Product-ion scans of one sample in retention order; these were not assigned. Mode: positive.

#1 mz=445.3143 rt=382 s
123.1234:25 137.0965:23 166.0516:24 167.0637:27 172.0865:27 178.9925:24 223.1358:24 343.1572:27 348.6951:27 350.0343:27 368.2854:29 426.3104:28 427.3343:23 436.2386:22 442.1741:22 443.2645:45 443.7324:28 445.3109:100

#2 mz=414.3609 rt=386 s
186.9476:19 227.0506:25 246.1598:22 248.0966:19 283.2737:30 295.0785:30 295.2460:21 333.2019:27 345.1992:26 357.1302:23 360.8334:23 366.7097:22 371.1578:23 372.1304:24 391.7093:23 401.2483:18 412.3396:22 414.3575:100

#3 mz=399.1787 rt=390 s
126.9962:12 128.1337:12 172.9440:16 184.8203:17 230.1020:12 239.1562:12 262.2596:12 275.2086:16 281.1506:17 283.2617:12 283.2745:15 287.1999:15 300.2534:17 370.0945:11 397.2278:15 397.2635:13 397.3429:12 399.1824:100

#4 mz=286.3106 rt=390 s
100.9442:4 108.8480:6 111.9492:3 121.0869:5 157.0816:5 177.9875:5 188.0078:1 194.9868:9 219.1698:4 231.2083:5 247.1101:4 265.1815:4 268.3282:6 271.2147:5 279.0720:3 281.2073:6 284.2360:4 286.3093:100

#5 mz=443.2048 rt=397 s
123.1145:7 142.9349:8 147.1169:7 175.0916:8 177.0803:7 190.1725:9 192.2201:8 195.1201:9 212.1665:9 237.0829:8 241.2103:8 306.8940:8 331.2609:10 363.3092:10 372.1801:9 383.1726:8 396.2364:8 443.2059:100

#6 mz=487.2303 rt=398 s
142.9386:7 160.0210:6 227.1960:7 241.0185:7 329.2026:7 340.6837:6 366.1644:5 380.2248:6 383.1574:10 397.9534:6 401.1696:7 409.7202:7 443.1954:6 445.1754:9 457.2029:6 476.2503:7 485.2712:7 487.2318:100

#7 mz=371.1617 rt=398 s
97.1058:9 136.9240:8 200.8582:8 229.1576:9 239.1989:9 263.2367:7 281.2402:7 293.2382:8 319.2968:8 329.2062:7 335.1699:7 335.2902:10 346.2092:9 349.7026:11 354.2694:9 355.2854:10 369.1614:10 371.1594:100

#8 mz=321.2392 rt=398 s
78.8696:90 171.9662:50 172.0054:40 194.0926:64 210.1505:47 213.0922:74 273.1681:86 293.0916:66 303.1708:100 305.2154:64 319.2272:93 319.3715:48

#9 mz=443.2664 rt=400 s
177.1069:17 195.1209:16 204.1950:16 210.1190:19 221.1454:20 246.8410:16 283.2688:19 299.2540:16 317.2484:16 322.3346:17 324.2277:17 339.1649:18 345.2953:16 357.2657:17 363.3091:100 364.3100:31 425.2797:18 441.3041:25

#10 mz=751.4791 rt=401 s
77.0684:26 155.0155:21 235.0832:22 338.9489:28 341.1915:23 365.1376:31 408.1876:21 411.2171:22 437.2488:21 455.2313:23 554.1710:22 716.4167:29 716.9395:25 717.9417:26 747.5285:25 748.4438:32 749.4261:32 751.4758:100

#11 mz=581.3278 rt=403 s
127.1016:12 135.0580:13 211.0895:12 228.7633:11 264.9966:11 265.1457:12 301.1372:15 302.1981:13 336.1840:12 414.9950:14 433.0269:15 543.2051:11 555.8584:15 577.9837:13 578.2804:13 578.3251:17 579.3137:27 581.3244:100

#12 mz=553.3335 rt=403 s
136.1241:17 227.2027:27 233.0732:15 255.1527:15 263.1143:19 308.2065:17 325.1565:15 409.2052:17 438.2446:16 496.8221:16 517.5972:20 518.3347:18 529.9504:15 533.2499:15 539.2953:15 551.3459:75 551.5356:23 553.3314:100

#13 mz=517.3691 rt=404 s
182.1377:26 209.1277:21 238.0892:23 245.1273:24 246.1418:29 259.1711:23 273.2539:22 311.2610:20 327.2451:22 455.2861:19 477.1982:21 479.2091:23 493.2794:23 497.3616:23 507.1319:21 514.6130:21 515.3535:33 517.3745:100

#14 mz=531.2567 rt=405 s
162.0772:3 188.1040:4 233.1764:3 257.8238:4 283.1710:4 288.2057:3 357.1038:3 369.2294:3 451.3730:6 474.4022:4 495.3192:4 497.3227:3 510.9802:6 528.6270:4 529.3026:15 529.3571:7 529.6439:6 531.2566:100

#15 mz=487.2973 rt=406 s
106.0750:47 131.0838:37 133.0876:39 159.1236:49 241.8135:41 258.9980:43 259.2607:50 277.1731:38 287.2570:37 394.7244:56 407.3303:100 408.3385:83 409.3363:41 453.3427:41 463.1722:50 469.3579:44 485.3114:42 485.7827:46

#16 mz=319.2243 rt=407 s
111.1210:15 177.1175:18 202.1524:5 238.7592:17 239.0238:18 273.2079:24 278.9788:13 298.2598:8 317.2165:20 317.7059:5 319.2224:100

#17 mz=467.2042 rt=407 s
99.0435:27 209.0529:20 219.8863:20 223.0616:34 241.1424:31 327.2703:19 353.3040:21 361.2380:25 375.1620:28 385.2952:26 396.2762:23 401.2203:19 425.8873:20 431.2975:21 442.1993:22 464.3125:21 465.3122:32 467.2059:100

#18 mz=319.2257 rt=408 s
108.0045:5 130.0105:7 144.1675:5 144.9452:6 182.2076:9 220.1462:5 230.1413:6 234.7872:6 251.1217:6 295.9408:5 299.1956:4 302.2052:6 315.8251:2 317.2241:14 319.2238:100

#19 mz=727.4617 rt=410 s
102.1033:22 107.0880:20 230.1078:30 257.1244:19 295.2186:19 313.2339:19 399.2293:20 543.3870:24 641.3527:19 663.3307:100 664.3077:26 665.3444:20 695.4122:21 723.4791:33 725.3967:23 725.4523:28 725.9353:23 727.4532:68

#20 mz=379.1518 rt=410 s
84.8986:25 106.9500:22 163.8405:18 165.1679:22 229.1427:22 261.0392:16 263.2402:15 282.2595:21 287.1997:18 319.2260:22 338.8606:19 339.2234:21 361.9570:16 363.3025:19 376.8871:18 377.1628:17 377.2168:21 379.1518:100

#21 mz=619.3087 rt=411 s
125.1323:13 235.1437:14 259.1323:13 267.2073:14 319.2233:23 328.8452:14 365.1368:15 367.2659:15 454.0674:14 499.3623:26 500.3368:14 539.4036:47 541.4293:29 585.0143:14 603.3884:13 617.3223:14 617.3835:19 619.3135:100

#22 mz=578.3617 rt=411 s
125.1011:15 236.1214:15 290.1380:19 341.2091:14 351.1706:16 512.8214:14 517.2480:15 521.0437:15 524.7485:14 540.3276:17 543.3019:17 543.5153:18 575.4044:27 575.8730:35 576.3411:18 576.3818:23 576.8256:18 578.3586:100

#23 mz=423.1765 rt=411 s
123.0857:29 145.1008:22 152.1761:13 183.0303:24 248.2122:17 259.2797:18 288.9120:20 289.9109:14 298.1494:16 301.3022:17 304.1870:12 335.3083:13 347.1651:23 353.1726:17 408.3234:15 420.2781:15 421.2853:18 423.1799:100

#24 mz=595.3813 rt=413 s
95.0864:15 131.0836:19 151.1075:13 228.2064:15 241.1483:17 248.1997:14 265.1356:15 298.1769:13 315.1740:15 370.4194:13 407.2929:16 446.7935:17 553.3501:14 563.3297:14 576.3477:14 579.3859:14 593.3441:13 595.3840:100

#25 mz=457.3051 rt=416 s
122.0657:40 133.1060:27 210.1161:28 235.1227:27 293.1636:24 354.1912:24 364.0162:26 390.3239:24 395.8999:36 396.1930:32 405.2571:26 424.2710:100 424.7768:45 426.7874:29 454.2845:40 454.7611:24 455.2535:55 457.3041:78

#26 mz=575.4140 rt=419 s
131.0792:6 146.1818:7 152.1173:6 163.0822:6 179.7868:8 253.0966:6 255.2321:7 303.1918:6 341.0955:6 365.2398:6 417.3174:6 443.9084:6 450.3476:6 515.3174:6 541.3511:7 571.9750:7 573.3168:6 575.4122:100

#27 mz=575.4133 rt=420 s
103.9802:3 133.0647:5 167.1101:3 281.2674:4 291.2244:4 311.2049:4 317.1989:3 337.1089:3 351.2159:4 362.1315:4 397.6801:4 437.3328:3 459.3596:4 541.3321:5 556.4454:3 573.2879:4 573.3868:3 575.4106:100

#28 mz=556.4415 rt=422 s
123.1212:20 133.0877:30 134.0883:21 145.1010:21 177.1061:31 221.1422:35 233.1522:21 301.2777:54 371.2256:33 441.2665:21 494.3631:21 499.3494:30 500.3553:25 524.4484:21 539.4138:100 553.3210:30 553.4319:22 556.4397:94

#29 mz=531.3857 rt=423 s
99.0415:3 108.0913:3 139.0095:3 141.0987:3 145.0938:3 149.1057:4 166.9480:4 264.2908:3 305.1219:3 317.1811:4 350.4032:3 366.1992:3 435.3163:3 446.0414:4 525.9536:3 528.9934:3 529.3028:3 531.3862:100

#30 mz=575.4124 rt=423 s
77.0492:5 109.0682:5 184.0741:4 266.1221:4 287.1223:4 320.1763:5 422.7305:4 463.2709:4 483.7030:4 496.1791:4 509.2362:5 541.3481:5 556.2716:4 558.6635:6 569.6119:5 571.9800:4 573.4111:4 575.4096:100

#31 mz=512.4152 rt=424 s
169.1962:26 257.2392:43 265.1633:25 267.1880:27 275.1060:28 327.1994:44 349.2452:24 432.3312:28 451.2941:25 456.7224:30 475.8127:27 482.8757:24 489.2031:28 495.3876:100 496.4030:32 509.3050:48 510.3522:47 512.4142:49

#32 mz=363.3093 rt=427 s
133.0783:13 134.0905:23 135.0533:12 210.1332:13 243.0964:13 253.2136:13 255.2287:13 282.2369:13 297.2566:15 309.3218:12 325.1705:21 330.6705:13 333.1653:15 334.2851:15 334.7693:16 360.3610:22 361.3652:100 361.7296:14

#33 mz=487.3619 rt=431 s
145.0697:6 155.0971:4 181.9630:4 229.1577:5 264.1580:4 281.2070:4 303.6876:5 327.2737:4 346.6575:6 372.1033:4 373.2752:4 426.2322:4 456.9351:4 469.2401:5 469.3263:4 484.2938:4 485.3333:6 487.3569:100

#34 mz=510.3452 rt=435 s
139.1125:44 169.0942:37 183.1246:42 195.8239:37 251.2095:39 256.2376:38 276.1962:40 310.1414:37 311.2907:100 312.3012:35 341.2054:47 430.3727:36 436.3378:43 454.2413:55 475.3255:35 489.3611:41 504.2533:45 508.6653:50

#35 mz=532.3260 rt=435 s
157.0913:39 189.1445:40 191.1755:43 209.1562:36 230.1167:39 317.3331:46 320.9527:42 326.1689:45 376.8751:44 417.2275:41 434.2698:37 451.7251:39 493.3450:39 495.2168:44 513.3600:50 529.3121:66 529.4138:40 532.3212:100

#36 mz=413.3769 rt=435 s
96.0886:25 105.0667:30 200.1535:29 219.1812:28 241.1977:35 274.2382:27 307.2599:22 307.7799:24 311.2929:35 340.2833:22 341.1613:23 352.3240:23 359.2882:22 367.2087:25 395.3747:24 410.6635:25 411.3398:23 413.3769:100

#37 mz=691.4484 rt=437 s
131.0860:23 145.1128:20 184.0668:23 238.9590:21 274.9738:24 295.2287:20 364.2362:22 422.2760:20 498.0736:22 515.3164:22 658.3854:20 671.4881:22 673.4494:21 680.2326:25 689.0233:20 689.4387:100 691.4434:40 691.4561:49

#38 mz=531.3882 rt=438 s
96.0868:12 119.0869:12 123.0771:14 185.1342:11 211.1011:13 273.1389:13 368.2856:12 378.2293:12 379.2441:11 390.1195:14 434.2498:12 456.9355:12 465.1321:13 473.2370:12 493.3333:13 511.3401:16 529.3397:22 531.3878:100

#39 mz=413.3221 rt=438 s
159.0910:32 162.1381:26 196.1976:15 205.2003:19 211.1243:21 219.1197:21 235.0739:25 237.2302:24 259.0558:23 263.2371:26 285.1326:18 311.2997:23 320.1942:21 356.2056:22 396.4110:19 411.3150:30 411.4066:45 413.3232:100

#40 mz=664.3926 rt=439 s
188.1033:86 283.2704:73 297.2158:78 311.2646:100 317.1634:78 400.1766:73 438.3739:89 457.2971:73 502.8159:73 503.3517:83 518.5080:86 519.3513:77 650.6463:73 654.8975:73 660.8857:81 661.4368:100 661.8070:84 661.8926:73

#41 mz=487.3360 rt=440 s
179.1150:92 185.1260:68 259.1646:64 267.1685:84 293.2964:71 311.2714:64 329.2426:66 344.2124:76 347.2322:97 368.2663:61 376.2305:100 378.2523:71 421.1522:79 450.8165:71 455.1288:76 469.3782:61 485.2185:63 485.3414:92

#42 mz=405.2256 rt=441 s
127.0746:22 130.0194:17 183.1301:15 199.9285:13 212.9180:15 243.0716:15 259.0812:16 265.1779:19 270.1469:16 300.2151:23 301.9627:16 325.2709:100 325.6733:19 326.2802:26 327.2736:21 384.7130:17 386.7574:16 403.3758:19

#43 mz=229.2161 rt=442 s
77.0019:17 101.0581:16 103.0749:18 117.0905:22 119.0716:14 124.1214:17 125.0968:36 145.1177:18 167.1382:17 184.2037:22 187.1599:18 197.1186:16 198.8998:28 199.0823:21 209.1650:20 229.2131:100

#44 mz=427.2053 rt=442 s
102.8931:12 142.9416:9 199.1497:12 263.2304:10 269.2677:14 282.0220:12 291.1494:12 297.9229:6 338.3368:10 339.1757:16 348.1748:15 361.2719:13 367.2581:16 368.2433:12 403.1840:11 425.2150:19 425.2753:11 427.2060:100

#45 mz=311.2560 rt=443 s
108.0934:21 149.1250:20 153.1279:19 163.1381:26 177.1704:20 188.2424:20 207.2065:24 213.1766:21 251.1908:20 267.1555:22 269.1795:20 271.1850:24 275.7104:31 285.1660:21 293.1532:24 303.1745:20 309.2100:21 311.2594:100

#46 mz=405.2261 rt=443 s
166.0875:13 167.1099:18 177.0088:15 201.1521:16 267.1522:16 303.1779:16 320.8852:18 325.2657:27 362.8663:16 367.1899:17 367.2432:100 368.2404:13 371.2957:31 371.3320:20 373.0753:14 380.3144:14 381.9230:16 403.2854:33

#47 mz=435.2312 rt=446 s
116.1318:21 135.1157:17 147.0806:17 211.1500:19 320.2649:15 321.2380:19 322.2309:15 323.2567:17 351.2440:31 365.9169:14 367.2454:100 368.2539:44 389.1917:15 397.3422:16 403.2276:20 421.3601:32 423.2621:21 433.2418:19

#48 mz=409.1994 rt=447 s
89.9391:38 91.0676:28 229.7422:11 239.2387:23 296.2825:35 297.9086:19 313.1910:18 343.2266:17 363.8673:20 367.2370:52 368.2580:23 369.3894:33 370.1931:18 391.2595:23 393.3449:43 407.2419:16 407.3263:23 409.1985:100

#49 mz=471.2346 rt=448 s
107.0097:9 142.9361:16 147.1097:8 189.1693:8 213.9357:8 232.9971:8 309.1260:10 329.1596:9 333.2309:8 344.3490:10 345.2471:8 351.0516:8 361.3287:8 391.3429:9 441.7723:8 447.7116:10 453.3599:8 471.2344:100

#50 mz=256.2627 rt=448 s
87.8731:8 100.9041:4 113.1252:5 122.1338:7 198.1203:8 198.9420:9 202.0363:6 232.0199:11 254.1839:8 256.2620:100

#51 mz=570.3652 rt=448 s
283.1496:16 309.2766:15 368.3427:16 436.7832:17 473.3580:15 528.0688:16 534.2798:19 555.7239:21 556.1113:17 556.1633:17 556.3345:18 561.0320:17 561.1876:18 567.3812:28 567.8806:20 567.9178:16 568.3553:17 570.3631:100

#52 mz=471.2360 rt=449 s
143.1047:13 150.9584:9 189.1611:15 232.1230:16 237.1840:13 279.8569:9 303.2299:16 313.2761:10 339.9495:16 345.1953:15 391.2859:12 393.3495:8 426.8940:13 427.2313:8 468.4471:13 469.3052:37 469.5512:10 471.2366:100

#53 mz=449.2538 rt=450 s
180.0992:17 254.8316:11 282.1591:23 287.2030:15 328.8166:21 336.2934:17 343.8432:14 369.1720:32 369.2941:100 369.4550:15 370.2994:46 371.2975:14 371.3435:19 372.2953:13 381.1804:15 387.2469:18 402.9043:26 446.3312:19

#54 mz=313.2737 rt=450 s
122.1008:25 149.0569:71 151.1394:53 219.9393:45 239.1591:45 240.2406:58 256.1614:48 257.2456:58 275.2578:38 311.1555:47 311.2550:55 313.2698:100

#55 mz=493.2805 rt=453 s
144.0789:10 145.0936:12 147.1169:9 211.0950:11 219.0840:10 235.1285:8 247.2067:8 254.0028:9 286.2154:11 322.3413:9 361.4041:9 413.3223:100 414.3249:27 439.2947:11 457.3093:9 460.2990:18 461.2974:11 490.2863:10

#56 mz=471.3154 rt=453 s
83.9585:16 159.1185:17 311.1131:13 312.0055:21 358.7490:13 373.2211:16 391.3361:100 392.3434:25 402.2651:19 432.3310:13 436.0469:18 436.3296:21 438.2814:32 438.7849:16 453.3451:13 468.2834:16 469.2742:26 469.4641:22

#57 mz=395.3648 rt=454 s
106.0032:27 136.9660:40 155.0129:32 164.1539:33 171.1165:46 179.1735:47 208.2277:41 255.2193:42 266.8205:41 276.2857:28 293.1702:29 298.2562:35 309.1470:43 353.2739:33 354.2659:32 371.2169:34 393.2163:33 395.3603:100

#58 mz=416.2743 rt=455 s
151.0760:9 223.1658:9 235.1320:10 295.1979:17 316.1153:12 349.2159:8 353.3492:12 360.2441:8 361.7151:10 369.1342:10 398.2441:10 398.3911:10 399.2218:9 405.2945:13 405.7766:18 413.2724:10 414.4158:11 416.2751:100

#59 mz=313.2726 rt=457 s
94.0395:18 96.0888:24 108.0417:18 135.0419:6 146.0712:27 149.0592:26 161.1008:40 162.1052:13 188.9970:12 255.1083:13 258.2332:11 293.1807:19 311.1611:51 311.2584:15 313.2744:100

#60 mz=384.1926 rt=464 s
95.0827:5 98.9583:5 181.1774:8 209.1508:5 218.1015:4 241.1178:4 264.1226:6 267.1752:6 272.0660:21 273.0764:4 283.1866:7 311.1522:8 350.3697:7 360.1721:5 368.3773:10 369.3974:7 382.3396:6 384.1920:100

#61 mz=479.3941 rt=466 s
105.0648:74 106.9460:90 133.0877:67 158.9757:100 177.1172:67 223.2163:81 226.9368:71 241.2601:64 263.1403:69 274.9380:76 285.2877:66 323.2574:81 329.3152:76 334.8172:74 381.3130:71 427.3553:78 472.3112:67 477.2343:64

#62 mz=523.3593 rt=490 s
123.1125:2 179.1073:2 201.1295:2 209.0733:2 211.0984:2 231.1722:2 286.0410:2 407.7817:2 413.0396:2 438.0591:2 452.7984:2 474.3163:2 491.8003:2 499.9776:2 501.8931:2 519.9780:2 521.3405:12 523.3594:100

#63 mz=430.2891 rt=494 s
120.9970:2 158.9629:2 164.9300:2 171.1321:2 198.1398:2 244.1247:2 289.2371:2 292.2371:3 307.1833:2 308.1713:2 311.2838:3 367.3423:2 378.3024:2 396.0500:3 419.7929:2 427.2928:3 428.2973:2 430.2889:100

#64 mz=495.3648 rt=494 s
108.9060:3 134.9978:3 163.8378:4 226.9612:4 245.1676:5 320.2650:3 350.6972:4 353.7790:3 354.9742:3 438.8820:3 446.2891:4 451.3616:4 452.3051:4 456.3820:5 492.3688:3 493.3396:4 493.8156:6 495.3637:100

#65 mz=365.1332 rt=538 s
124.9858:5 156.0434:5 158.9658:17 166.1392:6 209.7820:4 226.9465:25 243.1033:6 299.0136:7 303.6710:9 303.7612:7 326.1053:1 362.2305:4 363.2009:6 363.2578:9 365.1355:100

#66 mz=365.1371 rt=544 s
108.0396:5 133.1289:5 158.9612:11 204.1210:5 226.9487:17 228.9560:3 231.9260:4 243.0004:6 243.0997:5 247.8458:5 249.8678:3 277.9060:3 360.2475:4 361.9798:4 363.1357:6 363.2457:3 363.4278:4 365.1386:100

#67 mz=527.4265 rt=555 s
171.1322:6 191.0657:6 215.0581:6 226.9497:7 250.0818:7 252.8851:6 254.7618:6 256.9745:6 320.8569:6 347.1841:5 387.8192:7 429.2951:8 442.3667:5 463.3694:9 524.5805:7 524.8586:7 525.4026:11 527.4263:100

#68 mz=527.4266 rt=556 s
188.1009:4 276.1375:3 329.7744:3 352.9007:3 404.2246:3 438.2787:3 450.4794:4 453.2040:3 476.4037:3 479.9727:3 509.3044:4 524.0016:3 524.8367:3 525.1605:4 525.3238:3 525.4211:4 525.8677:3 527.4286:100

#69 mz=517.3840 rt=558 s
156.1005:18 158.9608:15 199.0687:13 233.1161:13 234.1170:30 235.8928:13 243.9294:22 247.1199:14 293.1709:17 305.7242:15 311.0123:14 314.3522:23 395.3226:19 409.3026:20 473.7272:16 514.8714:38 515.3461:30 517.3839:100

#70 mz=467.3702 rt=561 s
212.1116:6 213.1651:6 214.7576:4 247.1601:5 291.2855:7 323.2894:5 342.8145:4 362.9158:4 388.9410:5 399.1937:4 425.8176:6 429.3684:12 430.3804:7 447.3750:6 465.0634:3 465.2737:7 465.3812:6 467.3708:100

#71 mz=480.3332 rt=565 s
164.0803:33 226.9490:31 242.2939:41 259.0977:29 299.7883:57 330.9862:17 382.3166:25 409.3466:40 413.2661:36 436.7506:29 441.3130:52 441.4091:31 477.9818:12 480.3314:100

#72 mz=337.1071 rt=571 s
104.9915:8 105.1160:8 155.8942:4 159.9410:6 212.1989:8 227.8015:6 273.2084:10 291.1094:7 324.1243:13 334.2170:9 335.2111:7 337.1055:100

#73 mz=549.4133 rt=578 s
142.9377:38 183.0682:25 296.3482:26 299.3469:14 307.1486:19 361.2682:23 377.2659:17 464.8830:31 510.4810:22 511.2792:63 512.2792:41 513.0114:18 528.3068:15 529.3137:17 531.3947:15 546.3548:25 547.3801:16 549.4089:100

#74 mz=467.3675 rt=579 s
175.1262:3 207.9697:9 226.9370:10 265.9699:14 293.1572:16 313.2591:13 351.2723:14 359.2289:18 367.3661:12 399.1903:13 437.2667:10 464.3517:18 465.2848:13 465.3946:15 467.3647:100

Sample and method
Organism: Homo sapiens
Acquired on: maXis
Material: skin swab
Clinical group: healthy
Extract: ethanol-water (1:1)
Method: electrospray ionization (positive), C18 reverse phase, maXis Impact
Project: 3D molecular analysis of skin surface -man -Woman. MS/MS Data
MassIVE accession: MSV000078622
